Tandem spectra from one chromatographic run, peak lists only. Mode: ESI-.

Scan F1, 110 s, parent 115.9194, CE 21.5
70.9095 1
99.9244 10
115.9194 100

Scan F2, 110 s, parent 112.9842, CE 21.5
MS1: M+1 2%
68.9943 100
112.9842 10

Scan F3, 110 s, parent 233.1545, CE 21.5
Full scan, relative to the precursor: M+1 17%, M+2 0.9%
233.0468 9
233.1065 1
233.1168 1
233.1544 100

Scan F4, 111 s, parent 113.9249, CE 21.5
68.9943 19
69.9976 18
71.0644 4
90.0192 1
97.9300 12
113.9249 100

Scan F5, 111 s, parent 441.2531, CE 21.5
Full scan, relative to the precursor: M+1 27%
99.0071 1
99.9245 3
100.9246 2
100.9318 1
115.9194 2
116.9198 1
144.9225 2
145.9229 1
154.8944 1
163.0329 4
164.0352 1
165.0282 2
293.1790 2
335.1471 4
378.1437 2
396.1558 4
441.2531 100

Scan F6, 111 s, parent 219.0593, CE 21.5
57.0331 1
99.0073 3
111.0075 1
129.0181 6
147.0547 3
157.8845 1
159.8927 1
162.0247 10
163.0325 7
173.0087 1
176.0403 1
177.0483 6
185.0713 1
186.0787 1
186.8868 1
187.8878 2
201.8493 1
219.0594 100

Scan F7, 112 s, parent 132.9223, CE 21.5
69.0172 12
100.9322 9
115.9194 100
116.9197 4
132.9222 20

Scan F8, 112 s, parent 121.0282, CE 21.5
69.7707 18
94.0285 3
97.2676 2
121.0282 100

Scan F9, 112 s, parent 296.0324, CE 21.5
171.1018 25
195.1384 34
196.1419 6
277.2173 74
278.2205 25
296.0324 100

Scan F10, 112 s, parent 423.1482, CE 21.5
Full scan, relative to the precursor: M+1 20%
80.9637 2
112.9841 7
115.9190 3
116.9275 7
163.0325 96
375.1266 4
405.1384 19
419.1172 6
423.1485 100

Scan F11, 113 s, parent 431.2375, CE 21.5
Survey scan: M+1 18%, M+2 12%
68.9942 2
69.0689 21
112.9843 19
144.0573 1
149.8388 1
162.0272 1
163.0326 26
235.9712 1
302.0664 1
317.1307 1
333.1277 2
413.2304 1
431.2380 100

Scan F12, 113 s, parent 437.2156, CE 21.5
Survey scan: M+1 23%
57.9713 3
68.9942 8
112.9841 84
163.0324 100
216.2518 3
240.2048 6
293.1810 3
327.0915 3

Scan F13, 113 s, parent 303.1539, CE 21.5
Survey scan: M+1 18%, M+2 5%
147.0553 10
159.0552 1
162.0245 9
163.0325 63
241.1711 3
275.1589 34
303.1537 100

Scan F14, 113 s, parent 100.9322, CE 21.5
83.9293 1
100.9322 100

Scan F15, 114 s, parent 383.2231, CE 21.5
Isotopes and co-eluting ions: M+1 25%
70.7246 1
163.0325 1
383.2231 100

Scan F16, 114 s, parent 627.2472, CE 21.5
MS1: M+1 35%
68.9765 23
68.9807 4
158.9745 2
163.0325 100
165.0285 3
303.1539 4
463.2063 23
627.2515 7

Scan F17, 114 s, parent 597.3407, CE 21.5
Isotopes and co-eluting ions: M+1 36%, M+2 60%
91.9327 2
112.9841 7
158.9746 6
163.0326 12
218.9321 2
293.1792 100
451.0007 2

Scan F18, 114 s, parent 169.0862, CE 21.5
71.0486 4
75.0023 3
85.0568 4
97.0642 7
101.0333 3
125.0597 8
125.0959 100
141.0904 4
166.1551 3
169.0862 40

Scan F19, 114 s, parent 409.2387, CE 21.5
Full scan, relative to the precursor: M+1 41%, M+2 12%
70.0544 10
76.9568 1
112.9843 2
128.9826 1
163.0321 4
177.0916 1
221.8489 1
377.1392 1
409.2386 100

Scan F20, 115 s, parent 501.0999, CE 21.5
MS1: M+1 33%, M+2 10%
70.9622 3
112.9842 18
131.0602 41
163.0325 100
337.0589 34
373.1588 8

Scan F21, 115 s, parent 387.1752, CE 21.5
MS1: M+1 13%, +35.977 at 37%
162.0255 2
163.0325 100
283.1275 7
327.1176 22
341.2116 6
343.1861 7
387.1746 31

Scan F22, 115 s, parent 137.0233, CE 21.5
93.0331 100
108.0204 5
109.0280 4
137.0233 94

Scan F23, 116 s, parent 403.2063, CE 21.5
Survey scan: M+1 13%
100.9320 4
115.9190 6
123.9642 2
147.0553 2
162.0249 8
163.0325 80
195.0047 3
246.9640 11
256.7547 2
358.0821 4
359.1575 3
387.3251 2
403.2053 100

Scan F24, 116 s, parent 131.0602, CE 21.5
59.0124 2
85.0643 8
87.0437 10
98.9378 2
99.9242 10
113.0592 2
113.9249 32
131.0604 100

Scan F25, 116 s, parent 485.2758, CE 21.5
53.9151 2
53.9180 6
147.0554 2
163.0325 100
337.1848 5
451.2600 5
467.2372 19

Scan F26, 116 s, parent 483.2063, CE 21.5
100.9322 3
112.9843 3
115.9195 7
131.0602 29
158.9742 16
162.0249 2
163.0325 51
165.0282 3
351.1968 100
351.2405 3
385.1581 9
465.2212 9

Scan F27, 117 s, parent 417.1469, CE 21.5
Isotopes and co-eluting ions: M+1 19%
68.9942 11
112.9842 100
163.0323 3
371.2221 2

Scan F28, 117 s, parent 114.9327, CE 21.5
68.9943 12
71.0488 2
97.9298 11
99.9243 96
114.9327 100

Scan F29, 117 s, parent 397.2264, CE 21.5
99.9244 1
101.0594 3
147.0553 16
162.0248 4
163.0326 65
247.0910 3
295.1274 7
311.1236 3
379.1505 1
397.2288 100

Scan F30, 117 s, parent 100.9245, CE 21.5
99.9244 35
100.8970 1
100.9027 1
100.9246 33
100.9322 100
100.9645 1
101.0230 1

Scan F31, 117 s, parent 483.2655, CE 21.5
100.9320 4
112.9839 3
115.9193 7
131.0602 26
158.9744 18
162.0245 3
163.0326 60
165.0279 3
297.1606 3
351.1525 3
351.1968 100
385.1598 12
439.2408 2
465.2218 12
483.2628 47

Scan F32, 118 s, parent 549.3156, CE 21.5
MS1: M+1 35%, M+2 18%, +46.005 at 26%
115.9193 2
158.9748 6
163.0325 100
549.3174 6

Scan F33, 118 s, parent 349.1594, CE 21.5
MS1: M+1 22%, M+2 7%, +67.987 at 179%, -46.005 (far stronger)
163.0321 26
165.9780 34
166.9821 28
173.8532 9
211.7935 9
303.1532 100

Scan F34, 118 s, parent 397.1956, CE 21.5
99.9241 2
101.0593 4
147.0553 24
162.0245 6
163.0325 100
247.0915 5
295.1275 11
311.1228 6
379.1488 3

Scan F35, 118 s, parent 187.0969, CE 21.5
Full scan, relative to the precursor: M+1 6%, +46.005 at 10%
59.0123 2
69.0968 32
90.0174 1
99.9241 2
113.9250 4
115.9190 3
125.0959 45
126.0993 2
136.1528 1
141.1267 2
142.8970 3
143.0701 2
143.1073 2
143.8976 5
158.8921 5
159.8926 7
169.0858 2
187.0970 100

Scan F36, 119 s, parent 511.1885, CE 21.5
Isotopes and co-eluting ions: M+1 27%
68.9943 8
112.9843 100
163.0327 17

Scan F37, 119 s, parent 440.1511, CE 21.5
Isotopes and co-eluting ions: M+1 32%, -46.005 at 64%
69.0691 46
69.0734 32
99.9244 100
100.9321 30
115.9194 62
116.9271 7
116.9977 4
144.9224 84
163.0326 51
164.0361 22
294.0887 4
301.0524 3
334.1667 13
360.1407 14
377.1429 33
391.1191 3
395.1099 2
395.1526 100

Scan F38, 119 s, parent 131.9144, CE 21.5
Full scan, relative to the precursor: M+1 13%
99.9244 8
100.9323 6
115.9194 100

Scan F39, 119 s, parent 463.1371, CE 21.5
115.9193 4
158.9745 7
163.0325 100

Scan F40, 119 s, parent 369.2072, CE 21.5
163.0327 2
177.0914 2
179.0703 2
205.0858 1
295.1808 2
305.2127 4
323.2235 5
351.1959 3
369.2065 100

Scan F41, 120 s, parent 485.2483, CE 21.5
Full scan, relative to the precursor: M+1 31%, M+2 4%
53.9150 2
53.9179 5
147.0552 2
163.0325 84
255.1967 2
321.2066 2
337.1847 4
451.2610 4
467.2372 15
485.2447 100

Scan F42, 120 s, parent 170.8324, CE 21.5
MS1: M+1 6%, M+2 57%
70.8894 21
70.8936 16
97.9968 6
127.0752 78
127.1116 20
170.8322 100

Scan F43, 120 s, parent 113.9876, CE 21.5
68.9943 100
69.9976 80
86.0313 3
97.9299 54
113.9875 16

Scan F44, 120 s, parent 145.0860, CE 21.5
83.0487 4
99.9243 6
100.9322 72
101.0596 3
101.9322 6
115.9194 100
116.9194 10
116.9273 4
145.0861 3

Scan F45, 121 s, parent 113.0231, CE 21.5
68.9943 100
69.1920 5

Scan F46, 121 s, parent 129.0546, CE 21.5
57.0330 34
85.0280 95
99.9245 100
100.9315 26
101.0229 32
129.0543 87

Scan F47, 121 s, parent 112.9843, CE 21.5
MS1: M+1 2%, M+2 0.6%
68.9943 100
112.9843 10

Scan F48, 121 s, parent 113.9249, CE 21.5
68.9943 19
69.9976 19
97.9299 11
110.0918 1
113.9249 100

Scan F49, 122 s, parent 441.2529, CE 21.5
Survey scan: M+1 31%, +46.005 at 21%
99.9243 5
100.9246 2
100.9320 2
101.9325 1
112.9845 1
115.9194 4
116.9195 2
144.9223 4
145.9226 2
163.0325 5
165.0281 1
293.1801 2
378.1458 3
396.1565 7
441.2535 100

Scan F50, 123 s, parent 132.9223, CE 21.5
100.9322 9
115.9194 100
116.9198 4
132.9222 17

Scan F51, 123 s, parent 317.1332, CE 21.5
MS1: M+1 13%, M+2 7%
147.0554 6
159.0552 2
161.9685 8
162.0250 8
163.0326 51
163.9649 5
219.0595 100
275.1227 79
289.1742 28
317.1328 30

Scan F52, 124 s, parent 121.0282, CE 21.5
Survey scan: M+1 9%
54.9523 1
94.0285 2
121.0282 100

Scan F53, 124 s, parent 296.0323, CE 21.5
69.9357 14
171.1017 25
195.1384 47
196.1416 9
277.2175 80
278.2208 31
296.0325 100

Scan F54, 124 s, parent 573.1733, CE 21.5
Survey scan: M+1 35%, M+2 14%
52.9870 4
100.9322 18
112.9844 11
115.9193 47
158.9746 100
163.0327 35
173.0435 5
409.1990 7

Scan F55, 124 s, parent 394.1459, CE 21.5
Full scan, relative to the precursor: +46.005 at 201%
78.9282 6
99.9244 100
100.9314 7
115.9192 25
116.9273 20
242.0246 9
269.2712 6
302.2140 9
323.0597 36
332.1460 11
332.8581 7
334.1658 55
350.1549 11
394.1417 53

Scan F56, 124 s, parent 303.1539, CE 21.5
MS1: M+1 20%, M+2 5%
147.0554 9
162.0246 9
163.0325 58
241.1709 2
275.1590 34
303.1539 100

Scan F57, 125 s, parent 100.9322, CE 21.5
99.9244 29
100.8978 1
100.9246 30
100.9322 100
100.9637 1

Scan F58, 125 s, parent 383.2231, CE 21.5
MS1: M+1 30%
70.5902 1
383.2231 100

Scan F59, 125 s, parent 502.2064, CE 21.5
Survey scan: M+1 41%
112.9842 4
131.0602 9
132.0635 3
150.0009 41
163.0326 24
164.0363 10
337.0593 3
338.0618 7
351.1968 100

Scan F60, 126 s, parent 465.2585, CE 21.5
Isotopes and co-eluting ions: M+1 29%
163.0325 100
165.0282 3
465.2652 2

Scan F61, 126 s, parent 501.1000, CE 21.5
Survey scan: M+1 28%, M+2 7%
69.0881 12
69.0924 6
112.9843 16
131.0602 34
163.0326 100
201.1130 5
337.0590 31

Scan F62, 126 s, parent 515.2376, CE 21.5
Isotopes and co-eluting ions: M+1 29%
112.9840 3
147.0550 4
163.0325 34
351.1967 100
367.2284 8
515.2308 5

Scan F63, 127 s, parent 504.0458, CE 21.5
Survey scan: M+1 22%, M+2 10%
56.0348 3
131.0602 10
149.9998 2
163.0325 29
165.9781 3
224.0683 3
242.0793 2
279.2330 100
337.0586 7
351.1959 5
353.2019 3

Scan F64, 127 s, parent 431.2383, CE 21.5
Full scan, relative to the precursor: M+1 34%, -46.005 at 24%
70.9994 4
112.9842 16
152.9843 1
162.0245 1
163.0324 20
222.9453 1
403.1927 1
431.2379 100

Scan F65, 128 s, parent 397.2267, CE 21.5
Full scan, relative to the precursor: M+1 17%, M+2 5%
99.9241 1
147.0552 1
162.0236 1
163.0325 16
295.1266 1
379.1496 1
397.2267 100

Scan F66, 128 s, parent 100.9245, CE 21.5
99.9244 34
100.9022 1
100.9246 31
100.9322 100
100.9654 1

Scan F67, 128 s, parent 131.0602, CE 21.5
63.9459 2
68.9966 44
69.0006 6
85.0645 5
87.0437 12
97.9687 2
98.9382 2
99.9244 18
113.0240 3
113.9249 45
131.0603 100

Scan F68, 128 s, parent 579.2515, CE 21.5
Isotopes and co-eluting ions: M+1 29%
68.9490 31
68.9942 13
112.9842 100
163.0328 6

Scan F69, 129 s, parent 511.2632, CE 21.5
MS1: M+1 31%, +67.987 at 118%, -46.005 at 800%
70.0471 27
70.0513 9
112.9842 44
118.8411 4
120.9416 3
163.0326 100
165.9777 4
465.2580 13
473.6549 4

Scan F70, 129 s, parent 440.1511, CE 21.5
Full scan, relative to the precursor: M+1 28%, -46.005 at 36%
99.9244 90
100.9320 28
115.9194 51
116.9272 5
124.8565 4
144.9223 71
163.0324 28
164.0367 9
243.2222 5
266.9380 4
296.0723 4
334.1661 8
360.1403 5
377.1438 30
378.1479 6
394.1876 4
395.1527 100
427.8704 4

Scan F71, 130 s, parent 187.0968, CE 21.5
59.0123 2
68.9506 24
68.9549 16
99.9244 2
113.9251 5
115.9195 2
116.9270 3
125.0959 49
126.0993 3
141.1279 2
142.8971 2
143.0697 2
143.1070 2
143.8971 3
158.8920 4
159.8929 7
169.0864 2
187.0969 100

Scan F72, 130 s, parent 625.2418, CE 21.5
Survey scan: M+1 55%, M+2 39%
100.9322 18
112.9844 4
115.9193 45
158.9745 100
162.0252 2
163.0325 42
461.1905 8
579.2018 2

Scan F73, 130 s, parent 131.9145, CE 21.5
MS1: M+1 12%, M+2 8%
99.9244 9
100.9322 6
115.9194 100

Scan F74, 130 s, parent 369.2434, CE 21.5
63.0167 1
70.0427 13
161.8078 1
163.0323 3
163.1127 2
193.1229 1
233.1657 2
295.1807 3
351.1967 7
354.1836 3
369.2442 100

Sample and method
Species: Solanum lycopersicum
MS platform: Thermo Q Exactive Plus Orbitrap
Extract: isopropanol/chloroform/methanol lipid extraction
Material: roots
Strain: Moneymaker
Treatment: control (no waterlogging)
Method: C30 reversed phase, negative mode
Sample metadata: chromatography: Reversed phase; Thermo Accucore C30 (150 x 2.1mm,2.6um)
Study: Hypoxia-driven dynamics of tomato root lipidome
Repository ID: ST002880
